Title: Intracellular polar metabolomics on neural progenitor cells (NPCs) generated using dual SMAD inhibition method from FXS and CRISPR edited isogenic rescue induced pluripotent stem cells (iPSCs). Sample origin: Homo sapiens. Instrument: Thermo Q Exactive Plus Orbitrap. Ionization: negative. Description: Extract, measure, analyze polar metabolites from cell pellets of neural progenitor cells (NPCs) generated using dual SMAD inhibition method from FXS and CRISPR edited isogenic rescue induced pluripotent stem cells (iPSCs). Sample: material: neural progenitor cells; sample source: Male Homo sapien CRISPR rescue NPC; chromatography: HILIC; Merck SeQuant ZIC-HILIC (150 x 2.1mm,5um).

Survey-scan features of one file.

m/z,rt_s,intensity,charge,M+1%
174.016,495,1.9e6,-,-
82.028,495,9.9e5,-,-
540.054,495,6.9e6,1,18
128.034,496,1.9e7,-,-
94.979,498,3.0e7,-,-
175.017,498,1.1e6,-,-
113.034,500,9.5e5,-,-
487.179,502,1.6e6,1,21
220.028,502,1.3e6,1,10
341.109,502,3.7e6,1,14
107.035,503,4.9e6,-,-
99.044,503,3.0e6,1,7
132.056,503,1.9e6,-,-
118.040,503,1.2e6,-,-
157.051,503,1.2e6,-,-
121.051,503,1.0e6,-,-
171.067,503,9.2e5,-,-
161.045,505,4.0e7,1,7
94.979,505,2.7e7,-,-
188.056,506,1.7e7,1,8
172.957,506,1.9e6,-,-
231.062,506,1.6e6,-,-
146.045,507,3.1e6,-,-
71.012,507,1.3e6,-,-
113.023,507,1.1e6,-,-
102.055,507,9.9e5,-,-
204.051,507,9.8e5,1,9
76.969,509,8.1e6,-,-
261.073,509,2.7e6,1,9
115.002,510,2.0e6,-,-
74.023,510,1.6e6,-,-
94.979,512,3.0e7,-,-
306.077,512,6.2e7,1,11
272.089,512,1.2e6,1,11
145.051,513,1.7e6,-,-
114.018,513,1.3e6,-,-
200.056,515,6.8e6,1,8
95.979,515,1.7e6,-,-
112.039,515,1.2e6,-,-
152.001,516,4.3e6,1,3
117.018,516,1.5e6,-,-
134.046,517,9.0e6,-,-
104.034,517,3.5e6,-,-
101.023,517,1.4e6,-,-
174.031,517,1.3e6,-,-
96.976,517,1.1e6,-,-
88.039,519,8.5e6,-,-
115.002,519,2.5e6,-,-
174.040,520,2.9e8,-,-
146.045,520,1.8e8,1,5
128.034,520,4.9e7,1,6
102.055,520,2.2e7,1,4
74.023,520,1.0e7,-,-
214.048,520,2.3e6,1,7
125.023,520,1.7e6,-,-
182.058,522,3.5e6,-,-
132.029,522,2.8e6,-,-
130.050,523,2.2e7,1,5
175.043,523,2.0e7,1,15
78.958,523,7.0e6,-,-
114.018,523,6.1e6,1,4
156.029,523,3.8e6,1,6
174.032,523,2.2e6,-,-
174.033,523,1.8e6,-,-
112.039,524,2.8e6,-,-
106.040,526,1.7e7,-,-
107.035,526,1.0e7,-,-
109.039,526,4.3e6,-,-
132.056,526,4.0e6,-,-
83.024,526,3.7e6,-,-
145.051,526,3.5e6,-,-
91.029,526,2.4e6,-,-
82.028,526,1.9e6,-,-
157.051,526,1.4e6,-,-
163.061,526,1.3e6,-,-
148.050,526,1.3e6,-,-
105.045,526,1.2e6,-,-
130.040,526,1.0e6,-,-
81.044,526,9.8e5,-,-
93.008,526,9.6e5,-,-
96.968,527,1.8e7,-,-
244.059,527,6.0e6,1,7
147.029,527,2.2e6,-,-
122.984,527,1.8e6,-,-
182.058,529,1.2e7,1,6
133.032,529,1.9e6,-,-
168.042,529,1.3e6,-,-
133.013,529,1.2e6,-,-
95.960,529,1.1e6,1,12
280.036,529,9.8e5,1,4
152.011,529,9.8e5,-,-
78.958,530,1.1e7,-,-
88.039,530,9.1e6,-,-
132.029,532,5.1e7,-,-
290.034,532,2.3e6,1,10
194.012,536,2.7e6,1,7
114.018,536,1.6e6,-,-
125.023,536,1.5e6,-,-
171.006,537,1.1e6,-,-
106.040,539,4.7e6,-,-
107.035,539,3.1e6,-,-
83.024,539,9.6e5,-,-
112.039,540,1.3e7,1,6
190.017,540,4.5e6,-,-
147.029,541,8.7e6,-,-
426.023,542,2.8e6,1,10
78.958,543,5.1e6,-,-
175.024,543,4.9e6,1,7
125.023,543,1.6e6,-,-
113.023,543,1.3e6,1,6
429.058,543,9.5e5,1,13
87.007,544,4.9e6,1,3
117.018,546,5.6e6,1,6
210.028,546,2.3e6,1,5
94.979,547,1.8e7,-,-
147.029,547,1.0e7,1,6
112.050,547,5.3e6,1,4
128.034,547,3.5e6,-,-
606.075,547,5.5e7,1,20
302.534,547,1.8e6,2,19
684.052,547,9.3e5,1,21
202.071,549,3.5e6,1,10
135.029,549,1.2e6,-,-
168.990,550,3.0e6,1,3
246.968,550,1.5e6,-,-
613.140,550,1.5e6,1,22
361.018,550,1.3e6,1,11
101.023,551,7.9e6,-,-
106.040,551,6.2e6,1,5
129.018,551,4.3e6,-,-
107.035,551,4.2e6,1,4
145.051,551,1.7e6,-,-
83.024,551,1.4e6,-,-
191.019,553,4.4e6,1,6
209.030,553,1.1e6,1,9
173.008,554,2.1e6,1,6
111.008,554,1.6e6,-,-
94.979,556,1.9e7,-,-
101.023,557,2.2e7,1,5
172.957,557,1.4e6,-,-
145.013,559,3.5e7,1,6
125.023,560,1.6e6,-,-
94.979,561,2.0e7,-,-
134.046,561,7.8e6,-,-
76.969,561,5.1e6,-,-
106.040,563,4.3e6,1,6
145.051,563,1.2e6,-,-
95.979,563,1.1e6,-,-
78.958,564,1.0e7,-,-
217.989,564,1.0e6,-,-
96.968,566,4.6e6,-,-
261.029,566,9.4e5,1,7
140.011,567,1.9e7,1,2
135.029,567,2.0e6,1,5
134.016,567,1.7e6,-,-
229.012,569,1.1e6,1,5
333.059,569,3.1e6,1,11
96.968,570,4.6e7,-,-
107.035,570,1.5e6,-,-
237.988,570,1.4e6,-,-
259.022,572,1.8e6,-,-
78.958,573,3.0e7,-,-
133.007,574,1.2e6,-,-
176.935,576,6.7e6,-,-
194.946,576,6.6e6,-,-
125.023,576,1.7e6,-,-
133.017,576,1.3e6,-,-
116.006,576,1.1e6,-,-
133.013,579,2.1e8,1,4
96.968,579,4.9e7,-,-
78.958,579,3.2e7,-,-
115.002,579,2.7e7,-,-
89.023,579,6.2e6,1,4
128.034,579,2.6e6,-,-
71.012,579,2.3e6,1,4
221.060,579,1.8e6,1,8
275.022,579,1.5e6,-,-
134.046,580,8.0e6,-,-
161.045,580,6.4e6,-,-
179.055,581,6.3e6,1,7
106.040,581,6.2e6,-,-
107.035,581,4.0e6,-,-
480.982,582,1.1e6,1,12
78.958,583,2.6e7,-,-
168.990,583,1.9e6,-,-
134.046,586,8.5e6,-,-
445.053,586,2.7e6,1,12
94.979,589,1.0e7,-,-
107.035,589,4.2e6,1,5
96.968,590,3.0e7,-,-
78.958,593,1.5e7,-,-
207.014,594,1.6e6,1,9
135.029,596,1.0e7,1,4
402.995,596,3.9e6,1,10
565.048,596,4.9e7,1,18
505.989,597,1.6e7,1,12
527.958,599,2.6e6,-,-
113.023,600,1.3e6,-,-
134.046,601,1.4e7,-,-
161.045,601,6.5e6,-,-
125.023,601,2.2e6,-,-
159.541,601,1.1e6,2,14
364.082,602,8.7e7,1,14
272.089,602,5.9e6,1,11
462.059,602,1.4e6,1,14
94.979,603,1.1e7,-,-
181.537,603,1.3e6,2,19
90.985,603,9.3e5,-,-
78.958,604,1.1e7,-,-
133.013,606,1.1e7,-,-
107.035,606,3.6e6,-,-
128.034,606,3.5e6,-,-
145.051,606,1.3e6,-,-
132.056,606,1.2e6,1,8
132.029,607,2.3e6,1,5
175.035,607,2.1e6,1,6
109.039,607,1.5e6,1,5
179.019,607,1.4e6,1,6
83.024,607,1.1e6,-,-
161.045,611,5.7e6,-,-
106.040,611,4.1e6,-,-
259.023,611,1.3e6,1,8
94.979,613,1.1e7,-,-
303.084,615,3.7e7,1,12
285.073,615,1.7e7,1,12
401.061,615,6.0e6,1,13
443.017,615,2.6e6,1,15
184.985,616,6.3e6,1,4
489.077,616,5.1e6,1,16
128.034,616,3.5e6,-,-
461.028,616,1.4e6,1,17
117.018,616,1.1e6,-,-
118.997,620,1.3e6,-,-
149.008,621,6.1e6,1,4
106.040,621,5.2e6,-,-
107.035,621,3.8e6,1,4
135.944,621,9.6e5,-,-
117.018,624,1.2e6,-,-
289.068,625,2.7e6,1,11
96.968,626,1.3e7,-,-
78.958,626,8.6e6,-,-
161.045,626,5.2e6,-,-
271.057,626,1.4e6,1,11
113.023,626,1.1e6,-,-
101.023,626,9.6e5,-,-
107.035,627,4.0e6,-,-
145.051,627,1.6e6,-,-
83.024,627,1.1e6,-,-
168.980,629,2.0e7,1,4
78.958,629,8.5e6,-,-
254.913,629,2.4e6,-,-
195.007,630,2.3e6,1,4
236.903,630,1.3e6,-,-
363.051,630,1.2e6,1,15
94.979,632,1.2e7,-,-
174.946,633,2.9e6,-,-
314.880,633,1.5e6,-,-
234.913,633,1.5e6,-,-
252.924,633,1.1e6,-,-
254.991,635,3.4e6,1,7
78.958,639,1.0e7,-,-
226.942,639,1.2e6,1,2
166.974,640,4.7e6,1,4
244.952,640,1.8e6,1,3
148.963,640,1.2e6,-,-
88.987,642,3.0e6,-,-
96.959,646,1.5e7,-,-
94.979,646,1.2e7,-,-
305.069,646,2.2e6,2,22
132.056,646,1.5e6,1,9
98.955,646,1.1e6,-,-
611.145,646,8.5e6,1,26
107.035,647,3.6e6,-,-
247.057,647,1.4e6,1,8
174.937,650,4.7e6,-,-
252.915,650,1.2e6,-,-
96.959,652,4.3e7,1,0
96.968,652,8.5e6,-,-
106.040,653,7.0e6,1,5
194.927,653,6.1e6,-,-
107.035,653,5.4e6,1,5
173.008,653,2.2e6,-,-
145.051,653,2.1e6,1,9
129.018,653,1.8e6,-,-
83.024,653,1.8e6,-,-
91.029,653,1.1e6,-,-
122.035,653,1.1e6,-,-
148.051,653,9.7e5,-,-
82.028,653,9.6e5,-,-
121.040,653,9.5e5,-,-
92.024,653,9.3e5,-,-
85.028,656,2.8e6,-,-
87.007,656,1.6e6,-,-
109.039,657,1.6e6,1,8
101.023,657,9.7e5,-,-
482.962,658,5.2e6,1,10
132.056,659,1.4e6,-,-
94.979,660,1.3e7,-,-
129.018,660,6.9e6,1,6
191.019,663,1.1e8,1,7
111.008,663,1.7e7,1,6
101.023,663,1.0e6,1,6
161.045,665,6.0e6,-,-
87.007,666,1.8e6,-,-
338.989,669,3.0e6,1,7
175.024,669,1.1e6,1,8
94.979,670,1.4e7,-,-
107.035,670,3.2e6,-,-
87.007,670,1.6e6,-,-
85.028,672,1.2e6,-,-
101.023,672,1.0e6,-,-
134.046,673,9.7e6,-,-
128.034,675,2.2e6,-,-
94.979,676,1.5e7,-,-
106.040,676,5.2e6,-,-
125.023,678,2.5e6,-,-
481.978,678,1.0e6,1,12
304.079,680,1.3e6,1,11
128.034,682,2.1e6,-,-
107.035,683,3.1e6,-,-
117.018,685,2.3e6,-,-
78.958,689,4.1e6,-,-
106.040,691,5.2e6,-,-
107.035,691,3.6e6,1,4
109.039,691,1.5e6,1,6
145.051,691,1.4e6,1,9
94.979,692,1.5e7,-,-
422.088,692,2.0e6,1,16
87.007,693,1.1e6,1,4
134.046,698,9.2e6,-,-
78.958,698,4.0e6,-,-
174.946,698,3.2e6,-,-
94.979,708,1.6e7,-,-
78.958,711,3.7e6,-,-
579.028,712,1.2e7,1,18
161.045,712,5.7e6,-,-
76.969,712,4.0e6,-,-
248.023,712,1.0e6,1,10
204.033,712,1.0e6,-,-
145.013,715,1.8e6,1,5
113.023,715,1.2e6,-,-
233.030,717,1.8e6,1,10
254.913,724,1.2e6,-,-
174.946,725,4.5e6,-,-
135.944,731,9.3e5,-,-
174.946,732,4.9e6,-,-
234.914,734,3.5e6,-,-
252.924,734,2.9e6,-,-
312.891,734,2.2e6,-,-
330.902,734,9.6e5,1,16
94.979,735,1.7e7,-,-
76.969,737,4.1e6,-,-
134.046,745,8.8e6,-,-
441.985,745,1.2e6,1,15
95.979,748,9.6e5,-,-
320.062,750,8.5e7,1,13
302.052,750,5.1e7,1,12
94.979,750,1.8e7,-,-
110.024,750,4.4e6,-,-
159.527,750,1.3e6,-,-
145.097,750,1.1e6,1,6
284.042,750,1.1e6,1,11
216.051,751,2.0e6,1,8
240.051,753,1.4e7,1,11
304.056,753,1.1e6,-,-
76.969,754,4.5e6,-,-
134.046,758,8.7e6,-,-
78.958,758,2.4e6,-,-
94.979,760,1.8e7,-,-
76.969,763,4.8e6,-,-
94.979,767,2.0e7,-,-
76.969,771,4.9e6,-,-
173.104,774,2.9e6,-,-
94.979,779,1.9e7,-,-
76.969,779,4.7e6,-,-
173.104,780,3.5e6,1,7
131.081,782,1.0e6,-,-
134.046,784,8.7e6,-,-
78.958,792,2.6e6,-,-
145.051,792,1.5e6,1,6
106.040,793,5.3e6,-,-
94.979,799,1.8e7,-,-
194.905,800,9.6e5,-,-
94.979,802,1.8e7,-,-
134.046,802,8.7e6,-,-
174.946,802,4.9e6,-,-
78.958,803,2.6e6,-,-
134.046,809,8.5e6,-,-
112.936,812,2.2e6,-,-
449.106,812,1.4e6,1,19
174.946,818,5.0e6,-,-
94.979,823,1.8e7,-,-
234.914,823,4.5e6,-,-
76.969,823,4.3e6,-,-
161.045,825,5.4e6,-,-
94.979,828,1.8e7,-,-
252.924,828,3.7e6,-,-
312.892,828,3.0e6,-,-
134.046,829,8.8e6,-,-
76.969,829,4.2e6,-,-
